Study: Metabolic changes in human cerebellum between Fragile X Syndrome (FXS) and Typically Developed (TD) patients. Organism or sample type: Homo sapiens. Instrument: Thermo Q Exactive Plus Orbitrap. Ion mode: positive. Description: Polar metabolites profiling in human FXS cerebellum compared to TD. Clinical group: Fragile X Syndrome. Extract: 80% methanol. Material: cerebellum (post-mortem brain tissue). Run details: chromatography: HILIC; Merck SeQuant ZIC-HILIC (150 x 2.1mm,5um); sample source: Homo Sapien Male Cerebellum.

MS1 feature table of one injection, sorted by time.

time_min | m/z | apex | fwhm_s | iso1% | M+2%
7.74 | 191.103 | 8.0e4 | 12 | - | -
7.74 | 114.980 | 3.6e4 | 64 | - | -
7.74 | 180.087 | 3.2e4 | 16 | - | -
7.74 | 200.165 | 3.1e4 | 44 | - | -
7.74 | 230.911 | 2.6e4 | 10 | - | -
7.74 | 758.220 | 2.2e4 | 6 | - | -
7.74 | 224.958 | 2.1e4 | 12 | - | -
7.74 | 180.138 | 2.1e4 | 18 | - | -
7.74 | 164.107 | 1.9e4 | 10 | - | -
7.74 | 147.065 | 1.9e4 | 22 | - | -
7.74 | 300.217 | 1.8e4 | 16 | - | -
7.76 | 204.098 | 4.7e4 | 35 | - | -
7.76 | 309.041 | 3.6e4 | 15 | - | -
7.76 | 161.092 | 2.7e4 | 18 | - | -
7.76 | 308.007 | 2.3e4 | 13 | - | -
7.76 | 127.073 | 1.5e4 | 9 | - | -
7.78 | 260.172 | 1.2e5 | 10 | - | -
7.78 | 292.103 | 8.5e4 | 12 | - | -
7.78 | 154.913 | 3.3e4 | 13 | - | -
7.78 | 279.048 | 3.2e4 | 6 | - | -
7.78 | 125.082 | 3.1e4 | 66 | - | -
7.78 | 154.923 | 2.5e4 | 12 | - | -
7.78 | 181.122 | 2.1e4 | 18 | - | -
7.81 | 274.092 | 1.0e5 | 16 | - | -
7.81 | 332.095 | 9.0e4 | 12 | - | -
7.81 | 263.074 | 8.1e4 | 12 | - | -
7.81 | 355.171 | 5.6e4 | 10 | - | -
7.81 | 89.060 | 3.4e4 | 20 | - | -
7.81 | 154.086 | 3.1e4 | 155 | - | -
7.81 | 171.100 | 3.0e4 | 22 | - | -
7.81 | 164.136 | 2.8e4 | 16 | - | -
7.81 | 270.148 | 2.7e4 | 9 | - | -
7.81 | 145.170 | 2.3e4 | 35 | - | -
7.81 | 100.040 | 2.1e4 | 7 | - | -
7.81 | 430.389 | 2.0e4 | 10 | - | -
7.83 | 333.169 | 1.6e5 | 13 | - | -
7.83 | 141.983 | 8.9e4 | 54 | - | -
7.83 | 238.994 | 7.4e4 | 9 | - | -
7.83 | 74.099 | 7.3e4 | 22 | - | -
7.83 | 247.129 | 5.0e4 | 12 | - | -
7.83 | 180.003 | 4.3e4 | 6 | - | -
7.83 | 338.182 | 3.5e4 | 9 | - | -
7.83 | 84.045 | 3.3e4 | 7 | - | -
7.83 | 233.113 | 3.2e4 | 12 | - | -
7.83 | 117.139 | 3.2e4 | 26 | - | -
7.83 | 132.150 | 2.1e4 | 15 | - | -
7.86 | 198.017 | 1.5e5 | 136 | - | -
7.86 | 164.029 | 1.5e5 | 10 | - | -
7.86 | 216.008 | 1.1e5 | 7 | - | -
7.86 | 142.134 | 6.5e4 | 18 | - | -
7.86 | 365.105 | 6.4e4 | 41 | - | -
7.86 | 181.015 | 6.0e4 | 9 | - | -
7.86 | 193.082 | 4.3e4 | 12 | - | -
7.86 | 445.165 | 3.7e4 | 6 | - | -
7.86 | 203.139 | 3.6e4 | 7 | - | -
7.86 | 170.118 | 3.2e4 | 151 | - | -
7.86 | 170.129 | 2.9e4 | 16 | - | -
7.86 | 185.165 | 2.3e4 | 7 | - | -
7.88 | 78.956 | 2.9e4 | 18 | - | -
7.88 | 300.906 | 2.6e4 | 13 | - | -
7.91 | 163.112 | 1.0e5 | 38 | - | -
7.91 | 290.135 | 4.5e4 | 6 | - | -
7.93 | 119.086 | 1.6e5 | 131 | - | -
7.98 | 87.056 | 1.6e5 | 16 | - | -
7.98 | 164.067 | 1.3e5 | 113 | - | -
8.00 | 260.114 | 1.6e5 | 16 | - | -
8.03 | 212.090 | 1.7e5 | 10 | - | -
8.05 | 72.056 | 1.3e5 | 10 | - | -
8.10 | 115.070 | 1.5e5 | 14 | - | -
8.15 | 98.097 | 1.1e5 | 16 | - | -
8.15 | 91.030 | 9.4e4 | 12 | - | -
8.19 | 144.066 | 1.4e5 | 12 | - | -
8.19 | 340.153 | 1.2e5 | 9 | - | -
8.19 | 249.144 | 8.2e4 | 12 | - | -
8.22 | 204.087 | 1.4e5 | 13 | - | -
8.22 | 349.065 | 1.3e5 | 12 | - | -
8.22 | 102.055 | 1.2e5 | 17 | - | -
8.22 | 246.018 | 1.1e5 | 15 | - | -
8.22 | 207.014 | 1.0e5 | 15 | - | -
8.22 | 212.085 | 8.8e4 | 271 | - | -
8.22 | 242.989 | 8.6e4 | 16 | - | -
8.22 | 115.087 | 5.4e4 | 6 | - | -
8.22 | 252.144 | 4.4e4 | 17 | - | -
8.22 | 351.060 | 4.4e4 | 7 | - | -
8.24 | 131.047 | 1.2e5 | 15 | - | -
8.24 | 371.047 | 9.6e4 | 12 | - | -
8.24 | 160.108 | 6.2e4 | 77 | - | -
8.24 | 147.056 | 6.1e4 | 22 | - | -
8.24 | 159.006 | 4.0e4 | 12 | - | -
8.24 | 117.139 | 3.5e4 | 63 | - | -
8.24 | 258.279 | 3.4e4 | 29 | - | -
8.24 | 156.158 | 2.2e4 | 32 | - | -
8.27 | 252.049 | 9.8e4 | 17 | - | -
8.27 | 167.022 | 4.0e4 | 10 | - | -
8.27 | 226.080 | 3.7e4 | 9 | - | -
8.27 | 168.102 | 2.9e4 | 10 | - | -
8.27 | 212.109 | 2.9e4 | 20 | - | -
8.29 | 358.164 | 1.2e5 | 13 | - | -
8.29 | 185.960 | 1.0e5 | 13 | - | -
8.29 | 316.055 | 7.4e4 | 10 | - | -
